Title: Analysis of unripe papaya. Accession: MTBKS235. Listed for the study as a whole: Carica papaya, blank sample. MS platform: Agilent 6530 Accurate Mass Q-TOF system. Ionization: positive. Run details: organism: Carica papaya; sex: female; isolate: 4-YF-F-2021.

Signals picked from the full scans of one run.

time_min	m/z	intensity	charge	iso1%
43.16	154.967	3.0e3	-	-
43.17	181.984	1.3e3	-	-
43.17	202.000	1.3e3	-	-
43.18	125.971	1.8e3	-	-
43.19	199.998	1.4e3	-	-
43.19	59.056	1.2e3	-	-
43.21	115.952	1.2e3	-	-
43.21	84.953	1.3e3	-	-
43.22	99.930	2.6e3	-	-
43.22	157.977	1.8e3	-	-
43.22	408.311	1.2e3	-	-
43.23	121.967	2.3e3	-	-
43.24	146.981	1.4e3	-	-
43.24	181.984	1.2e3	-	-
43.25	111.946	1.3e3	-	-
43.26	114.976	1.4e3	-	-
43.26	142.961	1.6e3	-	-
43.29	99.930	2.5e3	-	-
43.29	84.951	1.2e3	-	-
43.30	111.944	1.5e3	-	-
43.31	239.132	1.2e3	-	-
43.31	113.960	3.0e3	-	-
43.31	246.863	1.3e3	-	-
43.33	125.978	1.4e3	-	-
43.33	112.959	1.2e3	-	-
43.34	59.058	1.5e3	-	-
43.35	139.979	2.0e3	-	-
43.35	125.973	1.3e3	-	-
43.36	96.969	1.4e3	-	-
43.37	287.886	1.3e3	-	-
43.37	223.991	1.5e3	-	-
43.37	98.012	1.4e3	-	-
43.39	100.956	2.8e3	-	-
43.39	99.929	2.1e3	-	-
43.39	223.988	1.9e3	-	-
43.40	113.959	2.5e3	-	-
43.40	105.954	2.3e3	-	-
43.40	146.980	1.5e3	-	-
43.40	114.975	1.3e3	-	-
43.40	924.014	2.4e3	-	-
43.42	112.960	1.5e3	-	-
43.43	142.962	2.0e3	-	-
43.43	139.974	1.9e3	-	-
43.45	123.967	1.3e3	-	-
43.45	246.863	1.6e3	-	-
43.46	239.131	1.2e3	-	-
43.47	142.993	1.3e3	-	-
43.47	172.961	1.2e3	-	-
43.47	287.889	1.7e3	-	-
43.47	100.931	1.3e3	-	-
43.48	96.967	1.2e3	-	-
43.51	157.978	1.2e3	-	-
43.51	287.889	1.9e3	-	-
43.51	200.000	2.4e3	-	-
43.51	123.966	1.2e3	-	-
43.53	59.058	1.2e3	-	-
43.53	114.981	1.5e3	-	-
43.55	125.975	1.2e3	-	-
43.56	142.961	1.6e3	-	-
43.57	694.140	1.3e3	-	-
43.58	172.958	1.6e3	-	-
43.58	100.956	1.9e3	-	-
43.58	115.933	1.4e3	-	-
43.59	145.959	1.4e3	-	-
43.61	96.963	1.2e3	-	-
43.61	128.955	1.7e3	-	-
43.62	125.967	1.6e3	-	-
43.62	186.978	1.4e3	-	-
43.63	200.001	1.8e3	-	-
43.64	139.973	1.6e3	-	-
43.65	125.972	1.2e3	-	-
43.69	199.999	2.0e3	-	-
43.69	97.931	1.3e3	-	-
43.69	163.132	1.2e3	-	-
43.70	172.959	1.5e3	-	-
43.70	120.969	1.3e3	-	-
43.71	128.954	2.0e3	-	-
43.71	100.955	1.2e3	-	-
43.72	924.010	2.3e3	-	-
43.72	139.970	1.8e3	-	-
43.73	246.862	1.9e3	-	-
43.76	139.973	1.4e3	-	-
43.76	114.983	1.4e3	-	-
43.78	112.960	1.2e3	-	-
43.78	99.927	2.0e3	-	-
43.78	59.058	1.3e3	-	-
43.78	139.968	2.0e3	-	-
43.78	98.012	1.8e3	-	-
43.78	172.957	1.3e3	-	-
43.80	924.015	2.5e3	-	-
43.82	125.966	1.8e3	-	-
43.82	112.957	1.2e3	-	-
43.83	694.141	1.2e3	-	-
43.83	142.052	1.2e3	-	-
43.83	96.965	1.2e3	-	-
43.84	157.999	1.2e3	-	-
43.86	139.968	1.7e3	-	-
43.86	172.961	1.3e3	-	-
43.87	246.863	1.7e3	-	-
43.87	100.947	1.4e3	-	-
43.88	142.961	2.0e3	-	-
43.88	97.934	1.3e3	-	-
43.90	112.957	1.3e3	-	-
43.90	287.886	1.8e3	-	-
43.91	200.001	2.2e3	-	-
43.93	142.966	1.5e3	-	-
43.93	96.961	1.2e3	-	-
43.95	246.862	1.7e3	-	-
43.96	694.141	1.2e3	-	-
43.97	158.000	1.4e3	-	-
44.01	128.954	2.1e3	-	-
44.02	142.963	2.1e3	-	-
44.02	139.971	1.3e3	-	-
44.05	146.980	1.5e3	-	-
44.06	123.966	1.4e3	-	-
44.06	924.015	2.7e3	-	-
44.07	125.966	2.0e3	-	-
44.08	99.969	1.4e3	-	-
44.08	138.975	1.4e3	-	-
44.09	139.965	1.7e3	-	-
44.09	223.986	1.2e3	-	-
44.11	97.933	1.4e3	-	-
44.11	138.969	1.2e3	-	-
44.13	128.953	1.7e3	-	-
44.13	99.967	1.5e3	-	-
44.14	98.012	1.9e3	-	-
44.14	142.964	1.9e3	-	-
44.17	184.984	1.6e3	-	-
44.17	172.961	1.3e3	-	-
44.18	112.960	1.2e3	-	-
44.18	125.965	2.3e3	-	-
44.19	694.139	1.3e3	-	-
44.20	175.976	1.4e3	-	-
44.21	142.961	1.6e3	-	-
44.21	97.933	1.3e3	-	-
44.22	100.955	1.2e3	-	-
44.22	139.967	1.7e3	-	-
44.25	114.982	1.6e3	-	-
44.25	139.973	1.4e3	-	-
44.26	178.990	1.7e3	-	-
44.26	246.864	1.3e3	-	-
44.27	184.984	1.3e3	-	-
44.28	138.968	1.3e3	-	-
44.30	158.001	2.3e3	-	-
44.30	139.967	1.7e3	-	-
44.30	246.861	1.4e3	-	-
44.30	223.988	1.2e3	-	-
44.32	126.966	1.4e3	-	-
44.33	98.014	1.5e3	-	-
44.34	158.001	2.5e3	-	-
44.36	126.963	1.4e3	-	-
44.36	142.962	1.9e3	-	-
44.37	98.963	2.1e3	-	-
44.39	139.967	1.8e3	-	-
44.39	246.863	1.2e3	-	-
44.41	85.942	1.4e3	-	-
44.41	126.965	1.6e3	-	-
44.42	142.964	1.5e3	-	-
44.42	120.969	1.3e3	-	-
44.44	128.952	2.1e3	-	-
44.44	246.861	1.2e3	-	-
44.45	175.976	1.4e3	-	-
44.45	112.958	1.4e3	-	-
44.46	138.972	1.2e3	-	-
44.47	139.966	1.4e3	-	-
44.49	142.962	1.9e3	-	-
44.49	98.012	2.0e3	-	-
44.50	184.985	1.2e3	-	-
44.51	97.933	1.4e3	-	-
44.51	163.132	1.3e3	-	-
44.51	694.141	1.3e3	-	-
44.52	108.961	1.2e3	-	-
44.52	98.963	2.3e3	-	-
44.53	100.932	1.2e3	-	-
44.54	287.888	1.7e3	-	-
44.55	154.968	1.9e3	-	-
44.56	146.979	1.2e3	-	-
44.57	924.014	3.0e3	-	-
44.58	112.961	1.2e3	-	-
44.60	97.934	1.2e3	-	-
44.60	172.961	1.2e3	-	-
44.61	120.970	1.2e3	-	-
44.62	99.928	2.6e3	-	-
44.63	178.988	1.2e3	-	-
44.66	287.888	1.2e3	-	-
44.67	114.981	1.4e3	-	-
44.67	112.958	1.2e3	-	-
44.68	128.952	2.0e3	-	-
44.68	121.139	2.1e3	-	-
44.68	142.962	1.9e3	-	-
44.70	142.966	1.3e3	-	-
44.71	125.965	1.7e3	-	-
44.71	223.988	1.2e3	-	-
44.73	99.966	1.4e3	-	-
44.73	112.957	1.2e3	-	-
44.73	126.967	1.6e3	-	-
44.75	97.933	1.2e3	-	-
44.75	100.931	1.2e3	-	-
44.76	142.964	1.9e3	-	-
44.77	126.965	1.5e3	-	-
44.77	172.964	1.3e3	-	-
44.78	99.926	3.0e3	-	-
44.78	154.967	1.8e3	-	-
44.79	115.932	1.2e3	-	-
44.80	114.982	1.4e3	-	-
44.82	139.968	1.7e3	-	-
44.84	99.966	1.3e3	-	-
44.84	126.966	1.5e3	-	-
44.85	924.014	2.9e3	-	-
44.85	143.960	1.3e3	-	-
44.86	100.931	1.6e3	-	-
44.86	114.980	1.3e3	-	-
44.88	287.887	1.3e3	-	-
44.93	99.968	1.4e3	-	-
44.93	694.140	1.4e3	-	-
44.93	100.931	1.4e3	-	-
44.93	112.958	1.4e3	-	-
44.93	181.978	1.3e3	-	-
44.94	139.970	1.4e3	-	-
44.98	246.859	1.2e3	-	-
